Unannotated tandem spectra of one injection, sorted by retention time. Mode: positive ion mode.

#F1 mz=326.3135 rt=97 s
|m/z|rel_int|
|-----|-----|
|97.099|0.081|
|109.096|0.097|
|111.078|0.052|
|117.089|0.077|
|129.092|0.050|
|137.130|0.061|
|165.166|0.047|
|169.194|0.050|
|187.165|0.050|
|213.185|0.045|
|215.201|0.072|
|229.218|0.052|
|243.231|0.068|
|249.254|0.065|
|265.256|0.047|
|267.268|0.203|
|285.277|1.000|
|286.279|0.173|
|287.285|0.074|
|293.742|0.052|
|303.291|0.300|
|304.288|0.104|

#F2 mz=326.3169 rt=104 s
|m/z|rel_int|
|-----|-----|
|103.073|0.127|
|107.085|0.070|
|111.118|0.070|
|121.099|0.061|
|123.118|0.061|
|128.147|0.091|
|138.131|0.070|
|145.124|0.064|
|168.181|0.073|
|201.185|0.067|
|229.212|0.064|
|239.277|0.064|
|249.260|0.094|
|267.267|0.124|
|284.131|0.064|
|285.278|1.000|
|285.334|0.073|
|286.282|0.209|
|303.286|0.264|
|304.292|0.130|
|307.296|0.067|
|317.313|0.076|

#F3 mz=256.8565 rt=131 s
|m/z|rel_int|
|-----|-----|
|97.101|0.384|
|109.098|0.308|
|111.116|0.354|
|117.967|0.323|
|123.114|0.415|
|128.107|0.415|
|143.096|0.338|
|145.049|0.338|
|193.138|1.000|
|202.105|0.538|
|203.906|0.308|
|219.210|0.323|
|223.133|0.323|
|223.823|0.384|
|227.151|0.308|
|236.178|0.400|
|237.178|0.384|
|238.169|0.384|
|238.226|0.323|
|239.147|0.338|
|245.003|0.415|
|255.120|0.338|

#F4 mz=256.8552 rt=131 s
|m/z|rel_int|
|-----|-----|
|91.054|0.432|
|93.068|0.477|
|102.090|0.545|
|117.092|0.500|
|118.943|0.500|
|123.117|0.523|
|145.044|0.432|
|171.103|0.432|
|175.197|0.523|
|187.171|1.000|
|193.145|0.523|
|195.189|0.455|
|201.187|0.841|
|206.145|0.455|
|213.917|0.523|
|214.019|0.636|
|216.010|0.432|
|223.824|0.750|
|234.173|0.477|
|237.947|0.455|
|239.243|0.455|
|254.948|0.455|

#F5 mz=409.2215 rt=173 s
|m/z|rel_int|
|-----|-----|
|103.024|0.048|
|113.023|0.067|
|129.021|0.069|
|131.037|0.055|
|149.045|0.060|
|157.053|0.072|
|167.059|0.041|
|175.066|0.082|
|185.114|0.069|
|193.070|0.125|
|201.079|0.060|
|219.091|0.093|
|237.104|0.060|
|247.084|1.000|
|248.087|0.182|
|249.091|0.041|
|256.089|0.050|
|265.096|0.376|
|266.100|0.094|
|313.127|0.045|
|363.200|0.194|
|364.206|0.060|

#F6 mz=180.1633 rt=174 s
|m/z|rel_int|
|-----|-----|
|100.990|0.089|
|101.096|0.160|
|104.030|0.064|
|107.070|0.628|
|108.071|0.059|
|111.011|0.084|
|119.001|0.076|
|119.055|0.234|
|126.043|0.165|
|128.061|0.135|
|131.037|0.094|
|138.052|0.069|
|145.015|0.092|
|153.066|0.059|
|154.073|0.397|
|155.081|0.069|
|157.053|0.064|
|163.026|0.081|
|163.132|1.000|
|164.133|0.107|
|169.098|0.115|
|175.059|0.201|

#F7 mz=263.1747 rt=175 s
|m/z|rel_int|
|-----|-----|
|100.984|0.047|
|113.025|0.081|
|119.054|0.053|
|132.061|0.057|
|146.001|0.066|
|154.073|0.104|
|160.097|0.049|
|163.153|0.047|
|175.067|0.062|
|176.077|0.053|
|181.907|0.049|
|182.105|1.000|
|183.114|0.059|
|193.075|0.053|
|201.085|0.059|
|204.008|0.049|
|215.052|0.055|
|217.057|0.068|
|219.092|0.149|
|234.068|0.049|
|235.063|0.157|
|237.095|0.093|

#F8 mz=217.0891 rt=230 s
|m/z|rel_int|
|-----|-----|
|101.056|0.675|
|137.035|0.575|
|153.045|0.550|
|179.005|0.575|
|201.113|1.000|
|202.017|0.550|
|215.023|0.475|
|215.093|0.525|

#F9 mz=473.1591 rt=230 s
|m/z|rel_int|
|-----|-----|
|137.096|0.071|
|149.058|0.065|
|160.992|0.308|
|179.001|0.192|
|197.010|0.189|
|198.027|0.062|
|200.010|0.073|
|215.022|0.104|
|257.013|0.056|
|276.049|0.056|
|279.053|0.497|
|296.054|0.059|
|297.065|1.000|
|298.064|0.206|
|299.069|0.093|
|300.083|0.068|
|301.062|0.056|
|315.081|0.062|
|335.039|0.059|
|339.112|0.076|
|376.110|0.056|
|414.162|0.056|

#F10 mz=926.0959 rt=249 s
|m/z|rel_int|
|-----|-----|
|207.069|0.078|
|562.099|0.060|
|921.795|0.069|
|921.863|0.054|
|922.008|1.000|
|923.006|0.764|
|924.017|0.240|

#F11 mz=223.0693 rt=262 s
|m/z|rel_int|
|-----|-----|
|101.948|0.393|
|115.001|0.339|
|132.915|0.339|
|133.013|0.304|
|138.960|0.429|
|148.934|0.339|
|178.964|0.286|
|180.979|0.321|
|191.001|0.946|
|191.994|0.357|
|200.976|0.321|
|206.998|0.375|
|207.032|0.929|
|208.034|1.000|
|209.009|0.786|
|214.988|0.429|

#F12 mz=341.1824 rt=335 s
|m/z|rel_int|
|-----|-----|
|105.029|0.064|
|105.068|0.073|
|117.066|0.064|
|119.047|0.067|
|120.051|0.070|
|130.074|0.067|
|131.048|0.067|
|133.063|0.285|
|135.083|0.206|
|144.059|0.079|
|173.097|0.227|
|181.098|0.070|
|191.106|1.000|
|192.106|0.203|
|202.076|0.067|
|212.092|0.070|
|264.031|0.094|
|305.155|0.082|
|317.182|0.073|
|325.144|0.260|
|326.144|0.127|
|327.140|0.067|

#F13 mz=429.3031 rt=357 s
|m/z|rel_int|
|-----|-----|
|141.089|0.382|
|182.114|0.800|
|196.092|1.000|
|206.023|0.364|
|238.861|0.437|
|263.130|0.437|
|314.867|0.345|
|341.867|0.418|
|365.144|0.255|
|368.220|0.382|
|384.165|0.382|
|408.222|0.382|

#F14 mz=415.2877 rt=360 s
|m/z|rel_int|
|-----|-----|
|119.083|0.236|
|138.088|0.462|
|168.100|0.269|
|181.888|0.247|
|196.094|1.000|
|197.095|0.151|
|203.058|0.247|
|226.108|0.398|
|227.108|0.140|
|243.850|0.215|
|267.219|0.215|
|290.846|0.215|
|294.202|0.247|
|309.167|0.204|
|331.218|0.236|
|374.931|0.215|
|390.190|0.215|
|396.261|0.226|
|412.367|0.204|

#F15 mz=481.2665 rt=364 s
|m/z|rel_int|
|-----|-----|
|117.092|1.000|
|233.077|0.889|
|319.211|0.704|
|377.870|0.741|
|405.148|0.815|
|409.273|0.815|
|438.968|0.852|
|442.215|0.741|
|479.232|0.741|
|479.315|0.741|

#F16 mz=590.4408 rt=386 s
|m/z|rel_int|
|-----|-----|
|91.060|0.102|
|105.036|0.088|
|131.074|0.092|
|133.084|0.391|
|165.088|0.151|
|167.108|0.134|
|175.091|0.116|
|177.109|0.299|
|221.138|0.194|
|255.155|0.211|
|273.218|0.127|
|291.230|0.151|
|315.185|0.130|
|317.245|0.130|
|337.181|0.095|
|447.263|0.239|
|448.264|0.204|
|529.384|0.092|
|548.782|0.099|
|573.398|1.000|
|574.400|0.433|
|575.410|0.102|

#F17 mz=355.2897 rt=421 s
|m/z|rel_int|
|-----|-----|
|118.068|0.657|
|144.090|0.543|
|147.079|0.543|
|193.191|0.657|
|280.856|0.543|
|288.852|0.543|
|313.292|0.372|
|314.289|0.800|
|331.304|1.000|
|333.307|0.514|

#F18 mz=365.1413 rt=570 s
|m/z|rel_int|
|-----|-----|
|141.112|0.952|
|151.093|0.619|
|252.873|1.000|
|335.311|0.952|

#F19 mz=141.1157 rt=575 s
|m/z|rel_int|
|-----|-----|
|98.071|0.041|
|112.086|0.243|
|123.065|0.046|
|139.117|0.056|
|141.113|1.000|

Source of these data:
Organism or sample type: Homo sapiens
Mass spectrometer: maXis
Sample: material: skin swab
Dataset: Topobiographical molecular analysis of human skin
